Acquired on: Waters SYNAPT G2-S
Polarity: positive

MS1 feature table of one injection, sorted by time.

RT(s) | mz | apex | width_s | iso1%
236 | 190.934 | 1.5e2 | 11 | -
236 | 165.036 | 1.0e2 | 6 | -
237 | 445.263 | 2.9e2 | 5 | -
237 | 244.916 | 1.6e2 | 8 | -
237 | 282.224 | 1.5e2 | 11 | -
237 | 335.171 | 1.4e2 | 27 | -
237 | 275.889 | 1.4e2 | 19 | -
237 | 141.983 | 1.1e2 | 6 | -
237 | 261.131 | 1.1e2 | 7 | -
237 | 118.976 | 6.4e1 | 10 | -
239 | 230.890 | 4.6e2 | 11 | -
239 | 301.077 | 2.3e2 | 7 | -
239 | 131.003 | 2.2e2 | 13 | -
239 | 138.960 | 1.6e2 | 5 | -
239 | 467.247 | 1.3e2 | 13 | -
239 | 248.915 | 1.2e2 | 11 | -
239 | 175.112 | 7.2e1 | 7 | -
240 | 179.064 | 2.0e2 | 13 | -
240 | 423.223 | 1.7e2 | 5 | -
241 | 130.009 | 2.6e2 | 15 | -
241 | 237.938 | 8.3e1 | 7 | -
244 | 195.912 | 2.9e2 | 31 | -
244 | 166.960 | 2.0e2 | 15 | -
244 | 149.024 | 1.7e2 | 33 | -
244 | 462.286 | 1.4e2 | 5 | -
244 | 157.084 | 1.2e2 | 12 | -
244 | 111.970 | 7.2e1 | 10 | -
245 | 237.933 | 1.5e2 | 10 | -
245 | 311.167 | 1.4e2 | 11 | -
245 | 177.127 | 1.2e2 | 14 | -
245 | 126.989 | 6.7e1 | 15 | -
246 | 126.971 | 2.0e2 | 8 | -
246 | 357.216 | 1.9e2 | 10 | -
246 | 550.345 | 1.5e2 | 12 | -
246 | 190.934 | 1.4e2 | 14 | -
246 | 124.087 | 9.6e1 | 11 | -
246 | 288.919 | 7.6e1 | 8 | -
247 | 282.903 | 1.7e2 | 11 | -
247 | 313.189 | 1.3e2 | 7 | -
248 | 194.121 | 2.5e2 | 8 | -
248 | 208.982 | 1.6e2 | 18 | -
248 | 192.160 | 1.6e2 | 11 | -
248 | 429.241 | 1.2e2 | 12 | -
249 | 145.030 | 5.2e2 | 23 | -
249 | 401.235 | 3.2e2 | 9 | -
249 | 123.056 | 2.4e2 | 10 | -
249 | 105.005 | 1.7e2 | 20 | -
250 | 139.988 | 3.4e2 | 28 | -
250 | 335.166 | 2.4e2 | 10 | -
250 | 423.218 | 2.0e2 | 9 | -
250 | 429.236 | 1.5e2 | 18 | -
250 | 263.891 | 9.7e1 | 12 | -
250 | 239.149 | 9.0e1 | 11 | -
251 | 174.128 | 2.0e2 | 8 | -
251 | 188.073 | 1.6e2 | 15 | -
251 | 114.959 | 1.5e2 | 10 | -
251 | 103.957 | 1.5e2 | 8 | -
251 | 311.162 | 1.1e2 | 9 | -
251 | 114.969 | 8.8e1 | 13 | -
252 | 149.060 | 4.8e2 | 6 | -
252 | 121.019 | 3.3e2 | 7 | -
252 | 141.983 | 1.6e2 | 21 | -
254 | 215.124 | 1.8e2 | 11 | -
254 | 489.290 | 1.5e2 | 20 | -
254 | 105.034 | 1.3e2 | 7 | -
254 | 151.923 | 1.2e2 | 22 | -
254 | 550.338 | 1.0e2 | 16 | -
254 | 140.961 | 1.0e2 | 14 | -
254 | 170.928 | 7.0e1 | 10 | -
255 | 194.954 | 2.3e2 | 10 | -
255 | 263.888 | 1.1e2 | 18 | -
255 | 104.071 | 1.0e2 | 21 | -
255 | 137.965 | 9.7e1 | 21 | -
257 | 249.872 | 1.8e2 | 5 | -
257 | 133.086 | 1.1e2 | 10 | -
257 | 204.888 | 6.7e1 | 11 | -
258 | 207.985 | 1.1e2 | 13 | -
260 | 214.918 | 1.0e3 | 272 | -
260 | 195.913 | 3.4e2 | 6 | -
260 | 215.126 | 2.6e2 | 37 | -
262 | 194.119 | 4.3e2 | 7 | -
262 | 172.095 | 1.8e2 | 13 | -
262 | 423.224 | 1.8e2 | 8 | -
262 | 159.019 | 1.7e2 | 14 | -
262 | 418.267 | 7.4e1 | 10 | -
263 | 115.966 | 3.6e2 | 26 | -
263 | 110.009 | 1.5e2 | 6 | -
263 | 236.940 | 9.8e1 | 4 | -
264 | 199.181 | 2.8e2 | 23 | -
264 | 116.951 | 1.9e2 | 9 | -
264 | 226.967 | 1.3e2 | 8 | -
264 | 205.026 | 1.3e2 | 14 | -
264 | 329.196 | 9.3e1 | 7 | -
265 | 616.318 | 2.0e2 | 7 | -
265 | 184.885 | 1.4e2 | 15 | -
265 | 146.030 | 1.3e2 | 37 | -
265 | 150.114 | 1.1e2 | 8 | -
265 | 124.088 | 1.0e2 | 8 | -
266 | 331.209 | 2.6e2 | 13 | -
266 | 130.978 | 2.0e2 | 17 | -
